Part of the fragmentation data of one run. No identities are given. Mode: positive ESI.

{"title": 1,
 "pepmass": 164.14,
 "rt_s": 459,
 "peak_mz": [72.9377, 90.9481, 113.9639, 131.9743, 164.1434],
 "RelativeIntensity": [19, 7, 71, 21, 100]}

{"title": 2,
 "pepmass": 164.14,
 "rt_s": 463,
 "peak_mz": [72.9376, 90.9480, 113.9638, 131.9741, 164.1432],
 "RelativeIntensity": [22, 8, 82, 26, 100]}

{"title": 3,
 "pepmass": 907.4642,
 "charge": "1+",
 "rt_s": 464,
 "peak_mz": [533.2551, 534.2582, 593.2762, 594.2792],
 "RelativeIntensity": [17, 4, 100, 27]}

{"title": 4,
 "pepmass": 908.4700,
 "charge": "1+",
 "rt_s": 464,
 "peak_mz": [533.2538, 534.2568, 593.2749, 594.2780, 595.2809],
 "RelativeIntensity": [18, 10, 100, 61, 10]}

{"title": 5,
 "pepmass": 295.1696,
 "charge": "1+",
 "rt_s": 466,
 "peak_mz": [67.0549, 69.0705, 79.0547, 81.0705, 83.0860, 93.0703, 95.0859, 188.1197, 207.1169, 211.1118, 225.1273, 267.1747, 277.1583, 295.1695],
 "RelativeIntensity": [39, 42, 43, 40, 39, 38, 47, 100, 43, 46, 50, 46, 57, 97]}

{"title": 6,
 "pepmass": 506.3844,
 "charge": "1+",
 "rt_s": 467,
 "peak_mz": [67.0548, 81.0704, 93.0703, 105.0702, 107.0860, 119.0856, 121.0650, 121.1012, 131.0856, 145.1011, 149.0961, 163.1117, 191.1066, 209.1170],
 "RelativeIntensity": [12, 12, 14, 12, 15, 11, 11, 14, 100, 44, 59, 20, 35, 25]}

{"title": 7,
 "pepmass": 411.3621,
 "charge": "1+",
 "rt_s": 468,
 "peak_mz": [57.0706, 69.0705, 71.0861, 81.0704, 85.1016, 93.0703, 95.0859, 107.0494, 107.0858, 109.1014, 135.1169, 157.1012, 163.1482, 411.3623],
 "RelativeIntensity": [8, 8, 8, 71, 7, 6, 14, 13, 7, 8, 7, 12, 6, 100]}

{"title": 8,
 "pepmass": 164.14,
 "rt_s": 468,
 "peak_mz": [72.9378, 90.9483, 113.9641, 131.9745, 164.1437],
 "RelativeIntensity": [23, 8, 87, 24, 100]}

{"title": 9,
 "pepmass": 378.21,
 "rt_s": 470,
 "peak_mz": [57.0706, 89.0603, 255.0683, 257.0836, 331.1357, 333.1517, 335.1673, 336.1692, 337.1829, 338.1854, 353.1776, 355.1936, 356.1967],
 "RelativeIntensity": [4, 5, 5, 8, 5, 27, 100, 16, 64, 10, 14, 39, 6]}

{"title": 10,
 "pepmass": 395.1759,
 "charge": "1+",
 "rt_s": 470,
 "peak_mz": [98.0968, 99.1001, 182.1540, 311.1172, 312.1198],
 "RelativeIntensity": [100, 4, 17, 58, 6]}

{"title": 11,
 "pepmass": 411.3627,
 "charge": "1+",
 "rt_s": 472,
 "peak_mz": [69.0705, 81.0704, 83.0860, 93.0704, 95.0859, 107.0858, 109.1014, 121.1012, 123.1169, 133.1013, 135.1168, 137.1325, 149.1323, 411.3616],
 "RelativeIntensity": [32, 100, 23, 17, 92, 27, 42, 26, 29, 17, 27, 65, 20, 62]}

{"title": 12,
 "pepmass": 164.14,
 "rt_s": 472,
 "peak_mz": [72.9377, 90.9481, 113.9639, 131.9742, 164.1433],
 "RelativeIntensity": [25, 9, 93, 25, 100]}

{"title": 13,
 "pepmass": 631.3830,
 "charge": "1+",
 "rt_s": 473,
 "peak_mz": [385.1624, 403.1729, 404.1762],
 "RelativeIntensity": [22, 100, 14]}

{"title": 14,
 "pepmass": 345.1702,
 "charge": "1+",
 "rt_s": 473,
 "peak_mz": [211.0759, 211.1115, 213.0910, 223.1484, 225.0912, 239.1071, 253.1588, 255.1383, 256.1454, 268.1459, 269.1534, 270.1572, 281.1537, 297.1485],
 "RelativeIntensity": [14, 10, 14, 9, 25, 23, 12, 29, 20, 64, 100, 12, 15, 18]}

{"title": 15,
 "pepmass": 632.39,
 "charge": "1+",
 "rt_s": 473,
 "peak_mz": [385.1624, 386.1654, 403.1730, 404.1766],
 "RelativeIntensity": [20, 8, 100, 34]}

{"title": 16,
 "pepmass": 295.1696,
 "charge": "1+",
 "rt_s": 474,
 "peak_mz": [67.0550, 69.0706, 81.0705, 93.0705, 95.0862, 107.0861, 188.1200, 197.1329, 207.1172, 211.1122, 225.1278, 267.1747, 277.1595, 295.1701],
 "RelativeIntensity": [39, 46, 41, 42, 44, 38, 89, 44, 58, 54, 63, 61, 48, 100]}

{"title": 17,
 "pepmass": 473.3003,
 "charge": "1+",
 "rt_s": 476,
 "peak_mz": [63.9103, 221.0183, 222.0218, 473.2949],
 "RelativeIntensity": [6, 100, 9, 21]}

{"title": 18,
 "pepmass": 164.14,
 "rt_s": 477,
 "peak_mz": [72.9378, 90.9482, 113.9641, 131.9745, 164.1436],
 "RelativeIntensity": [19, 6, 69, 17, 100]}

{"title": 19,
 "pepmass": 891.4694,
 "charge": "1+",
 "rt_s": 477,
 "peak_mz": [533.2551, 593.2760, 594.2791],
 "RelativeIntensity": [14, 100, 23]}

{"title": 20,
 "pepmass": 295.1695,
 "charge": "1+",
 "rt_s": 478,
 "peak_mz": [57.0706, 67.0548, 79.0548, 81.0704, 95.0858, 145.1010, 188.1196, 197.1327, 207.1165, 211.1117, 225.1271, 267.1740, 277.1592, 295.1701],
 "RelativeIntensity": [36, 42, 39, 43, 47, 37, 100, 36, 39, 40, 48, 45, 54, 74]}

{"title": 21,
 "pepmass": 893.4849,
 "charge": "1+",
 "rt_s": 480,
 "peak_mz": [533.2549, 593.2760, 594.2790],
 "RelativeIntensity": [12, 100, 26]}

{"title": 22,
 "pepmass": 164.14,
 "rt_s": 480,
 "peak_mz": [72.9378, 90.9482, 113.9640, 131.9744, 164.1435],
 "RelativeIntensity": [16, 6, 61, 16, 100]}

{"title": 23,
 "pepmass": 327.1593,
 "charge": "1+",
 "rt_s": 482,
 "peak_mz": [211.1117, 225.0911, 239.1071, 251.1432, 253.1226, 253.1590, 255.1379, 263.1431, 268.1458, 269.1531, 281.1536, 297.1488, 309.1490, 327.1589],
 "RelativeIntensity": [15, 27, 25, 21, 22, 29, 16, 20, 100, 77, 58, 20, 25, 24]}

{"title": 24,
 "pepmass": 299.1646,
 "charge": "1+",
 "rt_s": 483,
 "peak_mz": [69.0706, 197.0963, 211.0754, 211.1108, 213.0911, 225.0910, 239.1067, 253.1587, 263.1433, 268.1459, 269.1535, 270.1572, 281.1537, 299.1646],
 "RelativeIntensity": [16, 8, 22, 8, 22, 46, 40, 12, 8, 38, 100, 22, 25, 10]}

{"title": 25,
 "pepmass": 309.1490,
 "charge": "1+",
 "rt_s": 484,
 "peak_mz": [69.0705, 193.1012, 211.1118, 221.0967, 225.0912, 235.1484, 239.1070, 248.1202, 263.1432, 276.1155, 281.1538, 291.1367, 294.1246, 309.1485],
 "RelativeIntensity": [9, 13, 9, 10, 11, 15, 15, 11, 21, 11, 30, 13, 8, 100]}

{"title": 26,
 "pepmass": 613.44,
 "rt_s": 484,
 "peak_mz": [112.0135, 195.0993, 235.1308, 245.1161, 268.1463, 269.1524, 317.2089, 333.2041, 335.2195, 355.1515, 357.1688, 367.1520, 385.1621, 386.1645],
 "RelativeIntensity": [4, 13, 5, 5, 4, 4, 9, 14, 12, 9, 5, 34, 100, 14]}

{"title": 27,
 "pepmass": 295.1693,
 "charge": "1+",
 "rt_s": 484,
 "peak_mz": [67.0549, 69.0704, 79.0548, 81.0704, 93.0702, 95.0858, 107.0858, 188.1196, 207.1166, 211.1112, 225.1270, 267.1734, 277.1590, 295.1692],
 "RelativeIntensity": [64, 59, 56, 67, 71, 63, 53, 100, 49, 56, 64, 51, 69, 100]}

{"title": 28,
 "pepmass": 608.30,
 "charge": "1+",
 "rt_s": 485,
 "peak_mz": [460.2239, 461.2317, 462.2364, 473.2358, 474.2394, 547.2709, 548.2740, 549.2769, 576.2681, 608.2950],
 "RelativeIntensity": [16, 24, 11, 4, 5, 100, 91, 12, 4, 51]}

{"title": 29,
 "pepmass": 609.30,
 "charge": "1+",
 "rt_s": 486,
 "peak_mz": [460.2210, 461.2296, 462.2359, 547.2720, 548.2741, 549.2770, 609.2981],
 "RelativeIntensity": [6, 15, 16, 7, 100, 39, 23]}

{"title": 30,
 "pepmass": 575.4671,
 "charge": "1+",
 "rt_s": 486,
 "peak_mz": [67.0548, 69.0705, 71.0861, 79.0547, 81.0704, 83.0860, 93.0703, 95.0860, 97.1016, 107.0857, 109.1015, 121.1015, 133.1014, 135.1167],
 "RelativeIntensity": [56, 62, 26, 30, 100, 44, 53, 85, 38, 38, 47, 41, 28, 27]}

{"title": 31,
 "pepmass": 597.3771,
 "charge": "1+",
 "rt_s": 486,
 "peak_mz": [231.1381, 265.1584, 311.1653, 323.1616, 351.1569, 352.1604, 369.1675, 370.1708, 506.5641],
 "RelativeIntensity": [7, 8, 5, 9, 62, 8, 100, 10, 4]}

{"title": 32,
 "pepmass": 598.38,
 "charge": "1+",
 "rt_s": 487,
 "peak_mz": [231.1377, 265.1589, 323.1616, 324.1633, 351.1566, 352.1602, 369.1672, 370.1707, 506.5644],
 "RelativeIntensity": [9, 11, 13, 5, 69, 22, 100, 35, 8]}

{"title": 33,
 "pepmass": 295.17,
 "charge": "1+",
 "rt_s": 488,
 "peak_mz": [67.0549, 69.0705, 93.0703, 95.0859, 107.0858, 188.1195, 197.1328, 207.1169, 211.1116, 224.1173, 225.1275, 267.1744, 277.1589, 295.1697],
 "RelativeIntensity": [56, 53, 51, 59, 46, 76, 47, 62, 63, 43, 66, 63, 54, 100]}

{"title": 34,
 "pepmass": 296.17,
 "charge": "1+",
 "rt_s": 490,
 "peak_mz": [155.0856, 169.1012, 183.1167, 197.0959, 197.1324, 207.1167, 209.0961, 210.1033, 211.1114, 225.1271, 237.1273, 247.1118, 267.1743, 296.1727],
 "RelativeIntensity": [48, 51, 66, 63, 74, 84, 60, 60, 84, 100, 49, 49, 68, 51]}

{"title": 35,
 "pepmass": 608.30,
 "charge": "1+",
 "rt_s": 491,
 "peak_mz": [145.0286, 177.0547, 460.2252, 461.2326, 462.2371, 547.2709, 548.2744, 549.2778, 608.2954],
 "RelativeIntensity": [6, 15, 11, 22, 11, 100, 94, 11, 22]}

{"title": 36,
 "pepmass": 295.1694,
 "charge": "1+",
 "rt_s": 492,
 "peak_mz": [155.0852, 183.1169, 197.0962, 197.1325, 207.1171, 209.0966, 210.1037, 211.1120, 225.1275, 239.1789, 247.1126, 267.1740, 277.1587, 295.1698],
 "RelativeIntensity": [33, 47, 43, 50, 47, 34, 37, 56, 64, 37, 33, 44, 43, 100]}

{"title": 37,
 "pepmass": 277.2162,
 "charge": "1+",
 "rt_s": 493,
 "peak_mz": [67.0548, 69.0705, 79.0547, 81.0704, 93.0703, 95.0858, 105.0701, 107.0858, 109.1012, 121.1013, 133.1012, 135.1168, 149.1324, 277.2161],
 "RelativeIntensity": [35, 26, 54, 53, 100, 43, 22, 62, 27, 48, 23, 58, 29, 34]}

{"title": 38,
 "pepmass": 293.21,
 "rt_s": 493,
 "peak_mz": [67.0548, 69.0705, 71.0861, 79.0546, 81.0704, 93.0704, 95.0494, 95.0858, 107.0857, 109.1013, 151.1118, 163.1117, 177.1272, 293.2110],
 "RelativeIntensity": [11, 9, 14, 10, 22, 12, 20, 19, 11, 9, 100, 9, 11, 16]}

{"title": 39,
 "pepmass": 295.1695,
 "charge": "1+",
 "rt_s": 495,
 "peak_mz": [57.0706, 67.0548, 69.0705, 81.0704, 93.0704, 95.0859, 133.1014, 185.1320, 188.1193, 211.1115, 225.1271, 267.1734, 277.1587, 295.1699],
 "RelativeIntensity": [51, 54, 66, 60, 51, 60, 46, 47, 65, 53, 58, 51, 70, 100]}

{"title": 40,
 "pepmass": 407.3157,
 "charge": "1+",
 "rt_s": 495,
 "peak_mz": [63.9288, 93.0703, 95.0858, 105.0701, 107.0858, 109.1014, 119.0856, 121.0650, 133.1012, 135.1169, 151.1121, 161.0960, 179.1066, 180.1099],
 "RelativeIntensity": [8, 23, 8, 5, 40, 6, 5, 11, 52, 19, 5, 49, 100, 8]}

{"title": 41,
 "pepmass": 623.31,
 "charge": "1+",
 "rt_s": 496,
 "peak_mz": [460.2210, 461.2290, 462.2361, 474.2386, 534.2538, 561.2882, 562.2895, 563.2924, 594.2770, 595.2810, 623.3126],
 "RelativeIntensity": [6, 14, 16, 5, 12, 7, 100, 37, 10, 4, 16]}

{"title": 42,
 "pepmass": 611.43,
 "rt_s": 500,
 "peak_mz": [89.0601, 311.2941, 312.2976, 611.4265],
 "RelativeIntensity": [11, 100, 31, 15]}

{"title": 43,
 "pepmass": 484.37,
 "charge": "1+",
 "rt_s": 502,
 "peak_mz": [89.0601, 199.0936, 484.3691],
 "RelativeIntensity": [1, 1, 100]}

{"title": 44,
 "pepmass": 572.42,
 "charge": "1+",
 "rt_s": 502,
 "peak_mz": [89.0602, 287.1463, 572.4215],
 "RelativeIntensity": [1, 3, 100]}

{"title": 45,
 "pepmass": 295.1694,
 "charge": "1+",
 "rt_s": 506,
 "peak_mz": [69.0705, 79.0546, 169.1009, 183.1167, 185.1322, 188.1192, 197.1323, 207.1168, 211.1114, 225.1269, 247.1116, 267.1741, 277.1583, 295.1691],
 "RelativeIntensity": [40, 36, 39, 46, 42, 67, 49, 54, 49, 67, 40, 58, 67, 100]}

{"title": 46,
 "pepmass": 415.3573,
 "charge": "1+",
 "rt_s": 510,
 "peak_mz": [57.0706, 71.0861, 81.0703, 83.0860, 95.0859, 97.1016, 109.1014, 123.1168, 135.1167, 159.1167, 175.1116, 379.3355, 397.3460, 415.3564],
 "RelativeIntensity": [33, 32, 100, 39, 92, 34, 54, 30, 34, 35, 51, 35, 60, 89]}

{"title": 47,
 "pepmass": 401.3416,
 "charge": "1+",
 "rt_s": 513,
 "peak_mz": [57.0706, 71.0862, 81.0704, 85.1018, 95.0859, 107.0859, 121.1012, 135.1169, 137.0596, 149.1321, 163.1480, 177.1638, 275.2732, 283.2630],
 "RelativeIntensity": [37, 37, 60, 30, 43, 25, 33, 100, 48, 26, 34, 23, 41, 60]}

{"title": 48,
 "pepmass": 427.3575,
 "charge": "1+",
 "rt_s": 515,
 "peak_mz": [55.0550, 57.0706, 69.0705, 71.0861, 81.0704, 83.0860, 95.0859, 97.1016, 107.0858, 109.1016, 175.1118, 409.3468, 427.3557],
 "RelativeIntensity": [25, 14, 39, 9, 18, 100, 6, 13, 5, 4, 4, 8, 16]}

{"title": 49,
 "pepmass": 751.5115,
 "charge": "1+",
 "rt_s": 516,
 "peak_mz": [81.0703, 147.0415, 148.0457, 290.1485, 291.1527, 427.2119, 733.5001, 734.5043, 751.5107],
 "RelativeIntensity": [6, 75, 9, 100, 24, 11, 19, 30, 72]}

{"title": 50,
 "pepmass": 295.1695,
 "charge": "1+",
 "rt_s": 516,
 "peak_mz": [69.0705, 169.1012, 183.1167, 185.1323, 197.0958, 197.1324, 207.1168, 209.0961, 210.1038, 211.1116, 225.1273, 267.1741, 277.1587, 295.1698],
 "RelativeIntensity": [33, 33, 39, 39, 37, 56, 52, 35, 38, 64, 80, 61, 45, 100]}

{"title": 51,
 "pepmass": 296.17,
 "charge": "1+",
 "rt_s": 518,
 "peak_mz": [57.0706, 69.0705, 81.0704, 95.0858, 183.1165, 197.1325, 207.1172, 209.0961, 211.1113, 225.1266, 247.1118, 267.1745, 277.1589, 296.1724],
 "RelativeIntensity": [80, 94, 60, 57, 71, 74, 82, 65, 81, 100, 58, 73, 57, 62]}

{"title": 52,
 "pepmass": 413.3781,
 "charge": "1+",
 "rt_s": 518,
 "peak_mz": [69.0705, 71.0861, 81.0704, 95.0859, 107.0859, 109.1014, 145.1013, 147.1168, 159.1168, 161.1323, 173.1323, 199.1481, 213.1639, 395.3681],
 "RelativeIntensity": [50, 35, 55, 68, 35, 45, 36, 50, 100, 56, 42, 42, 42, 45]}

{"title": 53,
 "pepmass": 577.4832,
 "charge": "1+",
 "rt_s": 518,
 "peak_mz": [60.0450, 67.0549, 69.0705, 79.0546, 81.0704, 93.0703, 95.0859, 97.1014, 107.0860, 109.1012, 111.0806, 121.1012, 133.1012, 135.1169],
 "RelativeIntensity": [28, 71, 59, 29, 100, 66, 76, 32, 43, 56, 31, 71, 30, 41]}

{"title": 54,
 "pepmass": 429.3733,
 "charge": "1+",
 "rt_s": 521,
 "peak_mz": [57.0706, 69.0705, 71.0862, 81.0704, 83.0860, 85.1017, 95.0859, 107.0859, 109.1015, 121.1016, 163.1115, 165.0911, 175.1115, 311.2946],
 "RelativeIntensity": [36, 31, 33, 55, 20, 20, 44, 17, 26, 17, 23, 100, 25, 71]}

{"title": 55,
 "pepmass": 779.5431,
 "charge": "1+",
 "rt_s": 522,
 "peak_mz": [81.0703, 134.0336, 147.0415, 148.0457, 259.1664, 318.1801, 319.1833, 761.5317, 762.5384, 779.5429],
 "RelativeIntensity": [4, 8, 88, 5, 6, 100, 11, 13, 5, 48]}

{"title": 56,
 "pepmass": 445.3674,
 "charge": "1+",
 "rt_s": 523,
 "peak_mz": [57.0705, 69.0704, 71.0861, 81.0703, 83.0860, 93.0701, 95.0859, 97.1015, 107.0857, 109.1013, 111.1170, 139.0754, 165.0548, 165.0908],
 "RelativeIntensity": [50, 71, 35, 42, 53, 22, 39, 38, 22, 23, 24, 100, 33, 26]}

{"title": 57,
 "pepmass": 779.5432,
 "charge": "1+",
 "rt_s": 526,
 "peak_mz": [134.0337, 147.0415, 259.1662, 318.1800, 319.1841, 455.2404, 761.5335, 779.5426],
 "RelativeIntensity": [6, 88, 7, 100, 13, 5, 14, 55]}

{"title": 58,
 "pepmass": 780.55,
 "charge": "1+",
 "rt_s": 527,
 "peak_mz": [134.0338, 147.0417, 148.0445, 259.1674, 318.1805, 319.1841, 455.2424, 483.2375, 761.5336, 762.5355, 780.5472],
 "RelativeIntensity": [7, 100, 7, 6, 100, 32, 10, 4, 18, 19, 58]}

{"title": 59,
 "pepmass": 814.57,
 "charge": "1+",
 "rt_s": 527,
 "peak_mz": [101.0714, 461.2335, 462.2389, 507.2784, 534.2634, 535.2703, 536.2739, 537.2764],
 "RelativeIntensity": [8, 9, 6, 8, 24, 100, 53, 6]}

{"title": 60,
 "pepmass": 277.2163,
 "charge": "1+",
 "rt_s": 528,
 "peak_mz": [55.0550, 67.0548, 79.0548, 81.0704, 93.0704, 95.0859, 107.0858, 109.1013, 119.0857, 121.1013, 133.1015, 135.1168, 149.1327, 277.2155],
 "RelativeIntensity": [20, 42, 50, 51, 100, 40, 56, 20, 20, 62, 23, 56, 28, 26]}

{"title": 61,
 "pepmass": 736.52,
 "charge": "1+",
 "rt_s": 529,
 "peak_mz": [134.0338, 147.0415, 148.0448, 290.1484, 291.1518, 468.3577, 736.5176],
 "RelativeIntensity": [5, 90, 8, 100, 24, 5, 13]}

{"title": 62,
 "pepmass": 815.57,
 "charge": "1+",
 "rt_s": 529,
 "peak_mz": [101.0712, 448.2195, 461.2334, 462.2364, 463.2397, 507.2834, 508.2804, 534.2623, 535.2687, 536.2733, 537.2770],
 "RelativeIntensity": [6, 5, 6, 9, 5, 4, 10, 12, 69, 100, 30]}

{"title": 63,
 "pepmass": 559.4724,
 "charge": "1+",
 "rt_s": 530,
 "peak_mz": [55.0548, 67.0548, 69.0705, 81.0704, 83.0861, 93.0702, 95.0859, 107.0858, 109.1014, 119.0859, 121.1012, 123.1170, 133.1015, 135.1169],
 "RelativeIntensity": [10, 77, 24, 100, 15, 26, 77, 17, 33, 9, 17, 14, 12, 16]}

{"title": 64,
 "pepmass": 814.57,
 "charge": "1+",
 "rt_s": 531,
 "peak_mz": [447.2168, 461.2334, 462.2371, 507.2768, 508.2795, 534.2628, 535.2698, 536.2734, 537.2755],
 "RelativeIntensity": [5, 8, 6, 9, 5, 24, 100, 53, 6]}

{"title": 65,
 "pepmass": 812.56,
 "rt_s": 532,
 "peak_mz": [447.2178, 461.2333, 507.2759, 534.2629, 535.2708],
 "RelativeIntensity": [6, 12, 9, 34, 100]}

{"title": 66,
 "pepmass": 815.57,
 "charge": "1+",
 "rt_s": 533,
 "peak_mz": [448.2197, 461.2334, 462.2366, 508.2794, 534.2622, 535.2686, 536.2730, 537.2763],
 "RelativeIntensity": [5, 4, 8, 8, 11, 65, 100, 31]}

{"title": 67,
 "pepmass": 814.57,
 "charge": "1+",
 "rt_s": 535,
 "peak_mz": [447.2174, 461.2344, 462.2377, 507.2788, 508.2794, 534.2636, 535.2708, 536.2744, 537.2773],
 "RelativeIntensity": [5, 7, 7, 8, 4, 25, 100, 50, 6]}

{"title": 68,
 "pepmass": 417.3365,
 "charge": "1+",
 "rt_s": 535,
 "peak_mz": [57.0705, 69.0704, 71.0861, 81.0704, 83.0858, 85.1017, 95.0859, 137.0595, 151.0752, 153.0545, 163.0755, 175.0759, 179.0695, 193.0856],
 "RelativeIntensity": [27, 11, 25, 6, 7, 11, 7, 19, 27, 100, 6, 7, 13, 20]}

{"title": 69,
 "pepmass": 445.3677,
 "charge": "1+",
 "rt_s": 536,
 "peak_mz": [57.0706, 69.0705, 71.0861, 81.0703, 83.0860, 85.1015, 93.0703, 95.0858, 97.1014, 107.0858, 109.1014, 111.1169, 139.0754, 165.0909],
 "RelativeIntensity": [53, 71, 38, 49, 64, 24, 28, 50, 41, 30, 28, 26, 100, 26]}

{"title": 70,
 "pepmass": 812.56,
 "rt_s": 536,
 "peak_mz": [447.2172, 461.2329, 462.2387, 507.2755, 534.2623, 535.2700],
 "RelativeIntensity": [7, 15, 4, 9, 35, 100]}

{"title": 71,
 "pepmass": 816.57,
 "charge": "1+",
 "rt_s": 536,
 "peak_mz": [448.2202, 462.2372, 463.2409, 508.2812, 509.2838, 534.2629, 535.2680, 536.2722, 537.2762, 538.2798],
 "RelativeIntensity": [4, 8, 8, 8, 7, 7, 42, 100, 88, 17]}

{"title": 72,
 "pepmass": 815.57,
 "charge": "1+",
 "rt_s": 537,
 "peak_mz": [448.2203, 461.2336, 462.2371, 507.2830, 508.2808, 534.2631, 535.2693, 536.2736, 537.2768],
 "RelativeIntensity": [5, 5, 9, 4, 9, 12, 68, 100, 32]}

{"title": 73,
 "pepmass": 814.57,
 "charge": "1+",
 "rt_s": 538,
 "peak_mz": [447.2166, 461.2336, 462.2373, 507.2770, 508.2794, 534.2631, 535.2703, 536.2738, 537.2770],
 "RelativeIntensity": [4, 8, 7, 8, 4, 25, 100, 48, 7]}

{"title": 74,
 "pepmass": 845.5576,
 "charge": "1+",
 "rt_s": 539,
 "peak_mz": [81.0703, 83.0862, 447.2179, 461.2339, 462.2399, 519.2361, 533.2563, 534.2624, 535.2701, 538.2542, 539.2663, 549.2465, 552.2303, 567.2589],
 "RelativeIntensity": [5, 5, 30, 57, 30, 5, 27, 100, 26, 4, 28, 10, 5, 13]}

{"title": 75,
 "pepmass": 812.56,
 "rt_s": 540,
 "peak_mz": [447.2173, 461.2334, 462.2395, 507.2757, 534.2628, 535.2704],
 "RelativeIntensity": [8, 16, 5, 9, 37, 100]}

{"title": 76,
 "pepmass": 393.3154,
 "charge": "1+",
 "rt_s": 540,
 "peak_mz": [57.0706, 69.0705, 81.0704, 83.0861, 95.0859, 109.1014, 149.0234, 183.1167, 215.1430, 253.1587, 267.1743, 268.1821, 269.1864, 393.3147],
 "RelativeIntensity": [12, 58, 7, 15, 6, 12, 5, 4, 4, 8, 8, 100, 15, 19]}

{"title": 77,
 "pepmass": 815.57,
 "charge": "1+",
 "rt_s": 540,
 "peak_mz": [448.2200, 461.2330, 462.2367, 507.2832, 508.2802, 534.2627, 535.2688, 536.2732, 537.2764],
 "RelativeIntensity": [5, 5, 10, 4, 8, 12, 68, 100, 32]}

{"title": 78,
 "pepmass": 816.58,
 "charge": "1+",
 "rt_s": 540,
 "peak_mz": [448.2186, 462.2362, 463.2403, 508.2852, 509.2823, 534.2626, 535.2684, 536.2728, 537.2766, 538.2797],
 "RelativeIntensity": [5, 10, 9, 8, 8, 5, 41, 100, 93, 18]}

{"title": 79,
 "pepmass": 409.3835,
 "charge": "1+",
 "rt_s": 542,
 "peak_mz": [69.0704, 81.0704, 83.0860, 93.0703, 95.0859, 107.0857, 109.1014, 121.1013, 123.1169, 135.1165, 137.1325, 149.1323, 163.1479, 191.1791],
 "RelativeIntensity": [25, 67, 22, 14, 100, 22, 76, 21, 43, 25, 58, 36, 22, 15]}

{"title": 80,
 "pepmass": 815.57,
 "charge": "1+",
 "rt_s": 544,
 "peak_mz": [74.0970, 461.2330, 462.2374, 507.2825, 508.2793, 534.2626, 535.2687, 536.2731, 537.2764],
 "RelativeIntensity": [6, 5, 9, 4, 9, 11, 66, 100, 29]}

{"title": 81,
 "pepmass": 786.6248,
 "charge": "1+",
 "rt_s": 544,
 "peak_mz": [81.0704, 83.0861, 137.0596, 165.0909, 166.0943, 189.0907, 199.1118, 203.1064, 205.1220, 217.1222, 231.1739, 249.1850, 277.1796],
 "RelativeIntensity": [4, 4, 20, 100, 5, 5, 6, 10, 4, 7, 5, 5, 12]}

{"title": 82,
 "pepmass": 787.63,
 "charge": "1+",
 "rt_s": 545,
 "peak_mz": [137.0597, 165.0910, 166.0943, 199.1115, 203.1065, 205.1221, 217.1219, 231.1744, 277.1797],
 "RelativeIntensity": [21, 100, 14, 5, 10, 4, 5, 5, 8]}

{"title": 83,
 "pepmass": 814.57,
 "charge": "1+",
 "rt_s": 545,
 "peak_mz": [74.0969, 447.2174, 461.2329, 462.2371, 507.2776, 534.2622, 535.2695, 536.2730, 537.2759],
 "RelativeIntensity": [5, 5, 8, 7, 8, 25, 100, 50, 5]}

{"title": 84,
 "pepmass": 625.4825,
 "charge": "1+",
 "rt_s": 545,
 "peak_mz": [69.0704, 95.0859, 107.0857, 111.0443, 125.0598, 135.1167, 163.1116, 177.1271, 181.1222, 183.1378, 231.1013, 273.1844, 283.1689, 301.1794],
 "RelativeIntensity": [35, 32, 27, 80, 28, 35, 46, 36, 100, 39, 62, 50, 32, 73]}

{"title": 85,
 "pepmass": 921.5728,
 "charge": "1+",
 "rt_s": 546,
 "peak_mz": [311.2940, 519.2385, 537.2489, 549.2502, 555.2606, 565.2444, 566.2495, 582.2445, 583.2547, 593.2405, 594.2427, 625.2654, 626.2708, 643.2761],
 "RelativeIntensity": [29, 20, 26, 25, 13, 100, 19, 14, 31, 51, 15, 32, 11, 20]}

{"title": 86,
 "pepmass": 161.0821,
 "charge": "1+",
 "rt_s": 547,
 "peak_mz": [68.0500, 79.0295, 80.0373, 93.0451, 95.0608, 96.0447, 105.0700, 119.0607, 119.0855, 120.0557, 121.0637, 133.1011, 134.0714, 161.0823],
 "RelativeIntensity": [17, 21, 14, 27, 7, 8, 10, 7, 10, 72, 57, 9, 18, 100]}

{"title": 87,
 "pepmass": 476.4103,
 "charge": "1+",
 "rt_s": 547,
 "peak_mz": [57.0705, 71.0861, 81.0703, 85.1014, 95.0858, 97.1013, 151.0753, 165.0544, 165.0905, 167.0701, 189.0909, 193.0858, 207.1018, 431.3529],
 "RelativeIntensity": [23, 21, 6, 15, 6, 7, 22, 7, 7, 100, 5, 17, 15, 6]}

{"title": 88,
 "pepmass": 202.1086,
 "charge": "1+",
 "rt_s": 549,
 "peak_mz": [79.0295, 93.0450, 120.0558, 121.0641, 134.0711, 161.0821, 162.0877, 179.0926, 202.1090],
 "RelativeIntensity": [5, 5, 15, 5, 4, 100, 5, 7, 14]}

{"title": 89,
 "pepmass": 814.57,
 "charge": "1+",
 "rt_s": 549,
 "peak_mz": [447.2193, 461.2346, 462.2346, 507.2766, 508.2794, 534.2624, 535.2700, 536.2737, 537.2756],
 "RelativeIntensity": [6, 7, 6, 9, 4, 25, 100, 54, 6]}

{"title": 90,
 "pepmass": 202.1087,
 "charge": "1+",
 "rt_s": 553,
 "peak_mz": [79.0295, 93.0451, 120.0558, 134.0715, 161.0820, 162.0865, 179.0925, 202.1087],
 "RelativeIntensity": [4, 5, 16, 4, 100, 4, 5, 14]}

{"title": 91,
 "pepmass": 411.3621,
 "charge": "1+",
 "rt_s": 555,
 "peak_mz": [57.0707, 69.0705, 71.0860, 81.0704, 85.1018, 93.0703, 95.0858, 107.0495, 107.0856, 109.1014, 157.1010, 159.1163, 163.1478, 411.3621],
 "RelativeIntensity": [6, 7, 7, 61, 6, 6, 11, 14, 7, 9, 9, 6, 5, 100]}

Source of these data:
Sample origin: Euphorbiaceae
Acquired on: Q-Exactive Plus
Preparation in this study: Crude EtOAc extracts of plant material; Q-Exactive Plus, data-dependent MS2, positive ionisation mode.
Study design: A collection of crude ethyl acetate extracts from New Caledonian Euphorbiaceae plant species, profiled by untargeted LC-MS/MS for natural product discovery and molecular networking. Each run is a different plant sample, so there is no designed comparison between conditions.
Material: plant crude extract
Setting: New Caledonia
Method: Q-Exactive Plus, ddMS2, positive mode
Extract: ethyl acetate
Study: New Caledonian Euphorbiaceae part1
